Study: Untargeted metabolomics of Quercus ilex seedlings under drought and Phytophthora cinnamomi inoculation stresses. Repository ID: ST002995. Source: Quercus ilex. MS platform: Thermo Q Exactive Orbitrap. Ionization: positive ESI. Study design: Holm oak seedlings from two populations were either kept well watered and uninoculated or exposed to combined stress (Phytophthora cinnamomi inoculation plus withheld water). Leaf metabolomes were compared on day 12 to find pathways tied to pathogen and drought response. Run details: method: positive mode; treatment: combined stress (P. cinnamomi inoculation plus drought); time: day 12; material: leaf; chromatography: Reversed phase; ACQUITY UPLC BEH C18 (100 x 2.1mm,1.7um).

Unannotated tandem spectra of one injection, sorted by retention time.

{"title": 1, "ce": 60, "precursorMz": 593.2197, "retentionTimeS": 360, "productMz": [65.910,65.913,136.099,203.068,219.063,220.071,224.156,365.119,366.128,367.135,408.298,575.205,593.220], "ab": [2.9,2.5,2.5,2.8,3.2,2.5,2.9,6.8,74.2,11.0,3.1,4.9,100.0]}

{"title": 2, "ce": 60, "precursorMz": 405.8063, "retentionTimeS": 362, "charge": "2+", "productMz": [69.070,79.054,96.081,97.065,113.107,114.091,115.095,132.102,209.165,227.175,228.159,322.249,453.344,566.428], "ab": [16.1,9.9,18.6,2.6,5.8,100.0,5.1,3.0,6.9,3.2,5.5,3.1,3.3,4.2]}

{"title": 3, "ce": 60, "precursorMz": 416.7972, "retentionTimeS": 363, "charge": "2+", "productMz": [69.070,79.054,96.081,114.091,115.095,295.201,351.742,352.243,360.255,407.793,408.285,408.786,416.797,606.421], "ab": [17.5,20.1,17.7,100.0,5.9,6.6,26.5,8.2,13.1,6.0,26.1,11.6,24.8,9.4]}

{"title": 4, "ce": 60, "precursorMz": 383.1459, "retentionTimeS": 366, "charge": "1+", "productMz": [55.511,58.862,79.222,82.653,101.598,164.766,235.591,245.982,383.143], "ab": [6.0,7.3,5.7,6.4,7.1,8.0,7.8,8.9,100.0]}

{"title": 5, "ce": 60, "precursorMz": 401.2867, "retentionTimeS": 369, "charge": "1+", "productMz": [91.054,115.054,167.071,339.778,401.287], "ab": [0.5,0.5,0.8,0.6,100.0]}

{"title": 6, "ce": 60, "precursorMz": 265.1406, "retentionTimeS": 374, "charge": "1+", "productMz": [56.965,79.054,84.960,91.054,105.070,115.054,117.070,119.086,131.086,145.064,173.060,190.063,217.084,265.141], "ab": [0.9,1.1,1.0,2.5,2.1,2.4,2.0,0.9,1.2,1.4,1.5,1.2,1.1,100.0]}

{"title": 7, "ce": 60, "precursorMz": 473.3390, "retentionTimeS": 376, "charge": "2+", "productMz": [69.070,79.054,96.081,114.091,351.742,408.285,408.786,416.797,417.299,464.827,465.328,473.339,606.420,719.503], "ab": [18.2,18.5,22.0,100.0,10.4,20.9,9.6,22.2,10.1,22.3,10.5,36.7,6.5,9.0]}

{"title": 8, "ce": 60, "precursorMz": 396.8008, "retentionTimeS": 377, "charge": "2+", "productMz": [69.070,79.054,96.081,97.065,113.107,114.091,115.095,209.165,228.160,434.350,435.333,548.417,549.422,661.503], "ab": [16.2,11.2,22.8,2.7,4.0,100.0,5.1,2.8,4.6,3.9,7.1,9.6,3.2,3.5]}

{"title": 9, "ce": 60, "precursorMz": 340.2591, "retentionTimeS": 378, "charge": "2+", "productMz": [69.070,79.054,96.081,97.065,113.107,114.091,115.094,209.164,228.159,322.248,435.332,436.317,453.342,566.426], "ab": [13.0,9.3,18.5,2.4,7.2,100.0,4.6,6.7,2.5,3.6,2.5,2.3,2.4,2.6]}

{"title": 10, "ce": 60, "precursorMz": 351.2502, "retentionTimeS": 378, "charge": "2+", "productMz": [69.070,79.054,96.081,113.107,114.091,115.095,209.165,285.703,342.245,342.743,351.248,475.326,588.409,589.412], "ab": [13.7,9.5,15.8,4.0,100.0,4.6,4.9,6.1,11.2,5.6,10.2,4.7,17.4,4.9]}

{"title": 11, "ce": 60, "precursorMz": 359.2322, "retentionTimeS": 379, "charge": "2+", "productMz": [56.965,69.070,79.054,96.081,114.091,170.048,180.601,188.059,228.138,237.143,265.122,293.685,350.228,359.233], "ab": [4.1,9.5,4.3,18.2,3.1,3.9,3.1,2.4,4.6,4.1,2.6,3.8,3.7,100.0]}

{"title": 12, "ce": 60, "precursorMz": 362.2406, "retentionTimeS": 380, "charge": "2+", "productMz": [77.939,77.945,96.081,114.092,362.241,683.484,701.493,702.497,703.494], "ab": [3.0,2.9,3.3,4.7,45.5,2.2,100.0,32.8,2.2]}

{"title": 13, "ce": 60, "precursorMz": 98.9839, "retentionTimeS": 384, "productMz": [62.963,80.973,98.984], "ab": [0.8,2.4,100.0]}

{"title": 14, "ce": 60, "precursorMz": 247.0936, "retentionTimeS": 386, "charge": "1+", "productMz": [55.935,56.965,84.960,118.921,136.931,154.942,171.922,172.952,190.963,201.932,203.912,215.795,218.960,247.094], "ab": [11.9,4.8,7.3,14.6,32.2,45.3,23.6,52.9,7.9,5.2,5.3,4.4,4.2,100.0]}

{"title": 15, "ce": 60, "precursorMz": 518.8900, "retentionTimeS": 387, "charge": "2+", "productMz": [79.054,96.081,113.107,114.091,115.095,209.165,227.175,228.159,322.248,341.241,565.445,566.434,678.527,679.521], "ab": [11.3,24.2,7.9,100.0,4.7,11.4,5.6,12.3,4.0,5.1,5.3,5.4,5.2,4.8]}

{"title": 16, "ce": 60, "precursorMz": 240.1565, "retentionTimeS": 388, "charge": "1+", "productMz": [55.935,60.039,81.070,86.936,106.973,208.131,240.157], "ab": [1.3,1.1,1.3,1.2,1.2,2.8,100.0]}

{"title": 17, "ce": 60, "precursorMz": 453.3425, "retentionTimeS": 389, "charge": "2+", "productMz": [69.070,79.054,96.081,113.107,114.091,115.095,209.165,227.175,228.159,434.349,435.333,547.433,548.418,661.506], "ab": [15.5,12.0,25.0,4.8,100.0,5.6,6.1,3.7,8.0,3.8,5.6,5.9,7.8,5.4]}

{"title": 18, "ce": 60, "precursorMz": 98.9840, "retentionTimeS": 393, "productMz": [62.963,80.973,98.984], "ab": [0.7,2.5,100.0]}

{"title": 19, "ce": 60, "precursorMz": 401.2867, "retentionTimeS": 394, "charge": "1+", "productMz": [79.054,81.070,91.054,93.070,95.049,97.065,105.045,105.070,115.054,167.070,208.052,315.087,330.111,401.287], "ab": [1.7,0.6,1.1,1.2,0.6,0.8,0.6,0.8,0.6,0.7,1.2,1.0,1.1,100.0]}

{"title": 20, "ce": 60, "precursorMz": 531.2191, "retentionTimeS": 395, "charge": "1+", "productMz": [59.022,59.024,67.054,70.065,81.070,361.789,367.136,501.211,531.220], "ab": [3.2,3.4,3.0,1.9,2.8,3.2,4.6,6.2,100.0]}

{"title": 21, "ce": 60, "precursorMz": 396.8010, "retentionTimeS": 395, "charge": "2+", "productMz": [69.070,79.054,96.081,97.065,113.107,114.091,115.095,209.165,226.191,228.159,322.248,435.332,453.342,566.428], "ab": [13.4,8.8,19.2,2.2,7.6,100.0,4.6,8.4,3.7,3.9,3.4,2.8,2.7,2.8]}

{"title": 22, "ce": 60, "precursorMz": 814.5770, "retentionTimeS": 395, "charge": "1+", "productMz": [796.565,814.577], "ab": [0.8,100.0]}

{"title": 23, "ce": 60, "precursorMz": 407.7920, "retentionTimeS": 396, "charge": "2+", "productMz": [69.070,79.054,96.081,113.107,114.091,115.095,209.165,342.245,342.746,398.787,399.287,407.790,588.412,701.493], "ab": [14.6,11.0,16.7,4.1,100.0,5.2,4.9,13.7,7.1,17.4,10.1,18.9,6.5,9.5]}

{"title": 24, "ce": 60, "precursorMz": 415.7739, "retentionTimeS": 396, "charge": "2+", "productMz": [69.070,79.054,96.081,113.107,114.091,170.049,180.601,188.059,228.138,237.143,265.122,293.685,360.194,415.775], "ab": [11.3,4.8,20.7,3.1,7.8,3.7,2.4,3.6,3.9,4.2,3.4,3.0,2.4,100.0]}

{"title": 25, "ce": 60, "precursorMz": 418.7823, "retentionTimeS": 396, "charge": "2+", "productMz": [69.070,79.054,96.081,113.107,114.091,167.070,208.052,209.165,315.086,330.109,418.783,796.563,814.577,815.580], "ab": [4.2,3.1,5.6,2.3,25.6,1.8,2.0,2.3,2.1,3.1,100.0,1.5,29.4,12.0]}

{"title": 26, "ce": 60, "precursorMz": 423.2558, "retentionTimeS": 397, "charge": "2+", "productMz": [69.070,79.054,96.081,113.107,114.091,186.022,213.031,254.135,280.111,310.677,358.215,380.228,414.259,414.755], "ab": [36.6,16.3,58.8,8.9,100.0,8.4,10.2,12.7,7.9,13.1,14.4,8.8,8.1,26.2]}

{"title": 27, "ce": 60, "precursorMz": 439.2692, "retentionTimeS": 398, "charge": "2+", "productMz": [69.070,79.054,96.081,114.091,186.021,254.135,302.662,310.676,316.678,359.202,366.210,367.218,373.218,380.226], "ab": [29.6,14.5,53.9,100.0,9.1,18.8,8.0,13.2,10.3,13.1,8.7,17.5,16.0,8.4]}

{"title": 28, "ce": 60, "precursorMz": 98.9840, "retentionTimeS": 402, "productMz": [62.963,80.973,98.984], "ab": [0.8,2.5,100.0]}

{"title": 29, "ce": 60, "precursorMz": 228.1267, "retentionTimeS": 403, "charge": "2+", "productMz": [56.965,79.054,81.070,91.054,105.070,107.085,122.073,133.101,137.096,197.049,219.122,228.127,265.111,283.121], "ab": [100.0,22.0,28.9,32.0,22.5,18.6,16.2,55.2,51.0,17.3,17.4,49.0,44.2,29.2]}

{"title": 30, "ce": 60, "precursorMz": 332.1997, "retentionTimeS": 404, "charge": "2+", "productMz": [56.965,79.054,81.070,91.054,105.070,107.086,133.101,137.096,219.121,228.127,228.629,237.132,265.111,283.122], "ab": [84.2,25.3,27.4,39.2,21.1,27.0,47.5,51.3,23.6,100.0,29.9,43.2,46.9,32.3]}

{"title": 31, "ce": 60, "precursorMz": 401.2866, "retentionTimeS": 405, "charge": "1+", "productMz": [56.965,79.054,91.054,95.049,105.070,123.044,167.071,315.087,320.151,401.287], "ab": [0.7,0.9,1.3,0.6,0.6,0.7,1.4,0.8,0.6,100.0]}

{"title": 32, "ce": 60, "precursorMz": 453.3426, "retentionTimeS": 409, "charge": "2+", "productMz": [69.070,79.054,96.081,97.065,113.107,114.091,115.094,209.164,226.191,227.175,228.159,322.248,435.332,566.430], "ab": [14.7,10.6,23.2,2.6,8.2,100.0,5.2,9.8,3.7,2.8,5.0,3.1,2.2,2.2]}

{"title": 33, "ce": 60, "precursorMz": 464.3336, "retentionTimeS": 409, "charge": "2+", "productMz": [69.070,79.054,96.081,114.091,115.095,209.165,342.245,398.787,399.287,407.794,455.328,455.829,464.333,701.498], "ab": [13.4,13.4,17.8,100.0,5.1,5.9,6.0,12.5,6.5,5.3,16.6,11.1,19.5,6.5]}

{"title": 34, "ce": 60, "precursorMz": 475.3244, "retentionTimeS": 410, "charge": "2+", "productMz": [69.070,79.054,91.450,96.081,113.107,114.091,118.830,209.165,475.325,909.650,910.646,927.661,928.662,929.667], "ab": [1.0,1.1,1.4,1.7,0.7,8.2,1.1,1.2,100.0,1.6,0.7,14.1,7.0,0.8]}

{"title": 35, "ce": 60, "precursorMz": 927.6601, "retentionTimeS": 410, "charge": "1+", "productMz": [103.068,103.076,909.649,910.654,927.661], "ab": [3.3,3.0,1.0,0.6,100.0]}

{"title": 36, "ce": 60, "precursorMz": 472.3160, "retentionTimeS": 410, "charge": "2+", "productMz": [69.070,79.054,96.081,113.107,114.091,170.049,188.059,228.138,237.143,265.121,283.132,293.686,360.195,472.317], "ab": [9.9,5.7,19.1,3.5,12.9,4.0,4.0,3.4,3.8,3.5,3.0,2.6,2.4,100.0]}

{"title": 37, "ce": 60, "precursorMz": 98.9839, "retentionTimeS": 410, "productMz": [62.963,80.973,98.984], "ab": [0.7,2.1,100.0]}

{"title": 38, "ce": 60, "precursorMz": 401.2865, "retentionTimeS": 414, "productMz": [81.070,91.054,104.121,167.070,195.993,208.051,318.902,330.110,401.287], "ab": [0.5,0.7,0.6,0.9,0.6,0.9,0.5,1.3,100.0]}

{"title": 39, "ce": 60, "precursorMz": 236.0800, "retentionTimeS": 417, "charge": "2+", "productMz": [56.050,56.965,79.054,91.054,93.070,95.049,98.975,104.070,105.045,107.085,116.986,133.104,179.023,204.107], "ab": [16.5,27.4,46.1,19.0,79.7,13.6,100.0,40.2,18.4,13.2,28.1,10.9,13.4,20.4]}

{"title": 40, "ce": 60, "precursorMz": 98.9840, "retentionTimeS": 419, "productMz": [62.963,80.973,98.984], "ab": [0.8,2.3,100.0]}

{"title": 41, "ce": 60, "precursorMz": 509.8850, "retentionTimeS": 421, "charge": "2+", "productMz": [79.054,96.081,113.107,114.091,115.095,209.165,226.191,227.175,228.159,322.248,341.242,435.332,565.443,678.527], "ab": [9.5,25.8,9.7,100.0,5.0,13.2,4.0,4.0,8.1,4.2,4.3,3.1,3.5,3.3]}

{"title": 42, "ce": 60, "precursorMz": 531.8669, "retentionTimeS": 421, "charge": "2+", "productMz": [96.081,114.091,132.965,209.164,228.159,531.867,1022.735,1023.732,1040.744,1041.748,1042.751], "ab": [1.3,4.7,0.8,0.9,0.5,100.0,1.8,1.2,12.4,7.7,1.1]}

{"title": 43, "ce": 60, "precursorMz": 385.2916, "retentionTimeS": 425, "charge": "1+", "productMz": [96.322,385.292], "ab": [1.8,100.0]}

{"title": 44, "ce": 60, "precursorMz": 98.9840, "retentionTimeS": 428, "productMz": [62.963,80.974,98.984], "ab": [0.7,2.3,100.0]}

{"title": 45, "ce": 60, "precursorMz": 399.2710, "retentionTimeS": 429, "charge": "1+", "productMz": [73.001,341.931,369.261,387.425,399.272], "ab": [0.5,0.5,1.2,0.5,100.0]}

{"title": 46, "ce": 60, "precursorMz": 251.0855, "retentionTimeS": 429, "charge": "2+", "productMz": [56.965,69.070,81.070,98.975,110.975,116.986,123.117,128.986,143.001,151.112,170.996,231.017,249.028,291.038], "ab": [22.4,100.0,15.9,82.1,50.7,17.7,13.1,28.1,7.5,10.6,18.7,24.1,45.7,7.2]}

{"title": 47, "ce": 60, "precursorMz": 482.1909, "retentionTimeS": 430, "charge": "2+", "productMz": [69.033,69.070,73.028,85.028,97.028,98.975,110.975,115.039,116.986,128.986,143.002,158.996,219.018,249.028], "ab": [32.9,24.5,91.6,53.9,38.7,100.0,41.0,20.6,26.7,27.8,23.6,23.0,16.8,20.0]}

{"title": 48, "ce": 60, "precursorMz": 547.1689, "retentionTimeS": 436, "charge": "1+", "productMz": [56.965,84.960,98.975,110.975,116.986,124.991,128.986,143.002,158.996,161.012,177.007,185.012,201.006,219.018], "ab": [79.3,21.8,100.0,12.8,33.3,14.0,11.9,25.7,23.7,14.0,14.1,16.9,11.2,18.0]}

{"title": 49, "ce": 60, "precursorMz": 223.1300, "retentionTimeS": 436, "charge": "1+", "productMz": [55.935,60.945,67.054,72.075,79.054,81.070,91.054,93.070,97.029,105.070,107.086,133.101,135.027,223.132], "ab": [12.9,11.5,20.4,11.1,15.5,24.0,21.8,15.4,12.0,22.8,16.9,19.1,13.0,100.0]}

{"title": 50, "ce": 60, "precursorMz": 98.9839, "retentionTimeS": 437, "productMz": [62.963,80.973,98.984], "ab": [0.8,2.2,100.0]}

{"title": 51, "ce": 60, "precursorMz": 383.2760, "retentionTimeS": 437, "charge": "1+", "productMz": [81.070,85.028,91.054,105.070,119.086,147.117,149.132,211.130,353.266,383.277], "ab": [0.5,0.5,0.8,1.7,0.7,1.7,0.7,0.6,2.1,100.0]}

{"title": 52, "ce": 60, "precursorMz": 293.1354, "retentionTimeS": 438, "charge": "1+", "productMz": [56.965,67.054,79.054,81.034,84.960,91.054,93.070,95.049,105.070,119.086,121.101,231.135,233.114,293.136], "ab": [4.5,3.0,5.3,4.4,3.6,5.6,6.7,4.0,2.9,3.3,3.8,3.4,3.0,100.0]}

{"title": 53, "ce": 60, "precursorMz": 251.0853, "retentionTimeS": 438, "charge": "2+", "productMz": [56.965,59.049,69.070,79.054,81.070,91.054,91.447,95.049,98.975,105.045,105.070,116.986,219.018,249.028], "ab": [31.6,32.3,76.0,19.1,33.0,19.3,25.0,20.3,100.0,19.4,19.3,25.9,21.1,23.2]}

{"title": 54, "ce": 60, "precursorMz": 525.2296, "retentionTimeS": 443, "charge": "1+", "productMz": [67.054,69.070,79.054,81.070,91.054,93.070,95.086,109.101,267.173,324.703,393.185,515.085,525.230], "ab": [1.7,1.0,1.0,3.1,1.2,1.0,2.2,1.1,1.0,1.0,1.2,1.0,100.0]}

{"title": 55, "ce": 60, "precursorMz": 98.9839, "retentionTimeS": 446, "productMz": [62.963,80.973,98.984], "ab": [0.7,2.1,100.0]}

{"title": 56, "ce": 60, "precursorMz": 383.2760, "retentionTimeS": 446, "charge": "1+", "productMz": [56.965,61.890,79.054,81.070,91.054,105.070,184.112,187.815,203.178,211.130,236.209,333.733,383.276], "ab": [0.8,0.8,1.1,0.9,0.9,1.3,0.9,0.8,1.3,1.6,0.8,0.8,100.0]}

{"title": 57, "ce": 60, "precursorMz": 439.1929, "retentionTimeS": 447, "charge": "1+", "productMz": [91.448,109.797,372.138,439.192], "ab": [2.1,1.5,2.1,100.0]}

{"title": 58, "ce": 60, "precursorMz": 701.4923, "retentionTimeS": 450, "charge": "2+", "productMz": [114.091,175.433,175.496,209.164,588.407,589.410,701.493,796.565,814.577,815.579,816.587,1379.999,1380.996,1381.992], "ab": [2.8,2.0,1.7,0.8,7.4,3.0,100.0,1.2,8.1,4.2,0.8,7.5,8.6,2.2]}

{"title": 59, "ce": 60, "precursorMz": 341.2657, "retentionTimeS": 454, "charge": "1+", "productMz": [79.054,81.070,91.054,95.085,341.266], "ab": [2.6,2.0,2.7,3.4,100.0]}

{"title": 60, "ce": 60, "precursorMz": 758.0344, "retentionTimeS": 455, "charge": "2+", "productMz": [114.091,189.631,588.410,701.493,702.493,758.035,759.538,814.577,815.582,927.661,928.659,1493.084,1494.078,1495.087], "ab": [1.9,2.0,3.8,10.3,4.6,100.0,3.6,9.7,4.9,3.4,2.5,7.8,9.2,3.3]}

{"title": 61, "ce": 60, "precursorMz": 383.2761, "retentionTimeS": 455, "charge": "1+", "productMz": [95.818,267.193,383.277], "ab": [1.9,2.6,100.0]}

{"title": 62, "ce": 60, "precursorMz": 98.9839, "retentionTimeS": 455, "productMz": [62.963,80.973,98.984], "ab": [0.9,2.2,100.0]}

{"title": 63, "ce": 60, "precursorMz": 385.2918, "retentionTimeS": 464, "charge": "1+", "productMz": [96.322,385.292], "ab": [1.5,100.0]}

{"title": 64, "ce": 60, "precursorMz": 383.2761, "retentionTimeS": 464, "productMz": [95.818,383.276], "ab": [1.7,100.0]}

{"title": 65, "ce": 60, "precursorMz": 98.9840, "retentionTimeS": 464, "productMz": [62.963,80.973,98.984], "ab": [0.7,2.3,100.0]}

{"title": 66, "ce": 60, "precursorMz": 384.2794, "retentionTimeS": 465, "productMz": [84.032,109.924,160.880,284.974,312.372,361.069,384.280], "ab": [1.6,1.8,1.9,2.0,2.0,2.4,100.0]}

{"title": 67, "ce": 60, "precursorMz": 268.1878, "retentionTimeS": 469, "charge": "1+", "productMz": [91.054,128.946,140.944,268.188], "ab": [2.9,2.8,2.9,100.0]}

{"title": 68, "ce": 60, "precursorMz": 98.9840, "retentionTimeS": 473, "productMz": [62.963,80.973,98.984], "ab": [0.8,2.2,100.0]}

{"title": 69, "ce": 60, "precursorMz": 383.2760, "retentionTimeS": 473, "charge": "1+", "productMz": [79.054,151.926,247.732,290.118,353.267,383.277], "ab": [0.8,0.5,0.6,0.5,1.9,100.0]}

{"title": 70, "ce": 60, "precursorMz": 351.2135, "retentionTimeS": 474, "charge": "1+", "productMz": [81.033,138.988,191.920,351.214], "ab": [2.7,2.4,3.2,100.0]}

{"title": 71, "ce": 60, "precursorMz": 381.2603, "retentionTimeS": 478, "productMz": [60.065,86.029,198.085,363.251,381.261], "ab": [1.3,1.3,1.6,8.0,100.0]}

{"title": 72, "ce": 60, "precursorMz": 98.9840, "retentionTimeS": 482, "productMz": [62.963,80.973,98.984], "ab": [0.8,2.4,100.0]}

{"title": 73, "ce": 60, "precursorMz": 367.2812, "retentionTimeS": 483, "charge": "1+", "productMz": [91.820,367.282], "ab": [1.6,100.0]}

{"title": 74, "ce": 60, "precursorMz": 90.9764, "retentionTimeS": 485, "productMz": [59.050,65.039], "ab": [41.7,100.0]}

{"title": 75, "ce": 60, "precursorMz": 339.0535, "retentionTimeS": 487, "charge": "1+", "productMz": [56.965,67.054,81.070,105.070,160.928,339.054], "ab": [33.1,41.9,30.9,36.7,26.0,100.0]}

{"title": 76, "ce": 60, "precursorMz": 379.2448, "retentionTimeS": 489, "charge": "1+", "productMz": [53.028,68.922,236.223,322.174,379.245], "ab": [0.7,0.9,1.1,1.5,100.0]}

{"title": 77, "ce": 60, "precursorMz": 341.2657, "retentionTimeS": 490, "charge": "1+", "productMz": [81.070,95.086,341.266], "ab": [2.8,2.9,100.0]}

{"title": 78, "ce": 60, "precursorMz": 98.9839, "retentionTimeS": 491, "productMz": [62.963,80.973,98.984], "ab": [0.7,2.0,100.0]}

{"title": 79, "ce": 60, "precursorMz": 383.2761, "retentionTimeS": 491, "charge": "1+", "productMz": [56.965,67.054,82.972,96.101,383.277], "ab": [0.7,0.8,0.7,0.7,100.0]}

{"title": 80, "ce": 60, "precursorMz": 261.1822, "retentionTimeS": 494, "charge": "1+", "productMz": [51.039,56.965,69.070,107.085,205.773,261.182], "ab": [1.0,1.5,1.3,1.5,1.5,100.0]}

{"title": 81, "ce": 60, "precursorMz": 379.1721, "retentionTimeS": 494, "productMz": [100.044,256.823,379.173], "ab": [4.5,6.2,100.0]}

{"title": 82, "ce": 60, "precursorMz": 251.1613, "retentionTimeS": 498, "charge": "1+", "productMz": [59.049,84.960,91.054,98.984,105.070,117.972,190.925,251.161], "ab": [51.0,34.0,21.7,37.1,20.9,20.7,19.9,100.0]}

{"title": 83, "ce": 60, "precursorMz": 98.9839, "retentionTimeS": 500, "productMz": [62.963,80.973,98.984], "ab": [0.8,2.2,100.0]}

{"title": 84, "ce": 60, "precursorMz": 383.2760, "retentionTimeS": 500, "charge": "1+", "productMz": [50.300,67.054,78.232,90.778,91.449,163.351,383.277], "ab": [1.9,2.1,2.3,2.5,3.0,2.6,100.0]}

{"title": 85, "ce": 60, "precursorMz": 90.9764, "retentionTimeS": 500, "productMz": [59.049,62.982,65.039], "ab": [76.6,39.3,100.0]}

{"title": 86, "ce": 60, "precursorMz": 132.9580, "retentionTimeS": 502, "productMz": [56.942,59.930,68.982,70.998,73.013,86.993,91.024,101.008,105.003,105.070,118.967,119.019,123.014], "ab": [5.7,6.8,38.1,2.1,2.0,100.0,6.2,6.6,95.9,3.1,6.0,36.5,10.7]}

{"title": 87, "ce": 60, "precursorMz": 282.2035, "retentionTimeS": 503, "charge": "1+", "productMz": [56.965,62.930,69.070,117.871,134.096,188.165,233.746,236.941,282.203], "ab": [13.7,5.6,6.5,6.9,8.8,6.4,8.2,7.8,100.0]}

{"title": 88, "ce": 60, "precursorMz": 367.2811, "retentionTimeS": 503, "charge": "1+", "productMz": [91.820,367.282], "ab": [1.7,100.0]}

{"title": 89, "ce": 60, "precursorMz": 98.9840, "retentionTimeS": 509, "productMz": [62.963,80.973,98.984], "ab": [0.8,2.3,100.0]}

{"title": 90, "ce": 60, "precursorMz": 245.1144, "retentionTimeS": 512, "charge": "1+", "productMz": [70.065,80.985,90.977,106.067,120.081,171.015,203.976,204.133,245.115], "ab": [25.4,10.8,9.0,10.3,15.5,14.4,11.8,8.8,100.0]}

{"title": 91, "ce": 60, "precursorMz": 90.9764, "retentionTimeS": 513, "productMz": [59.049,60.045,65.038,69.901], "ab": [100.0,49.3,97.0,58.3]}
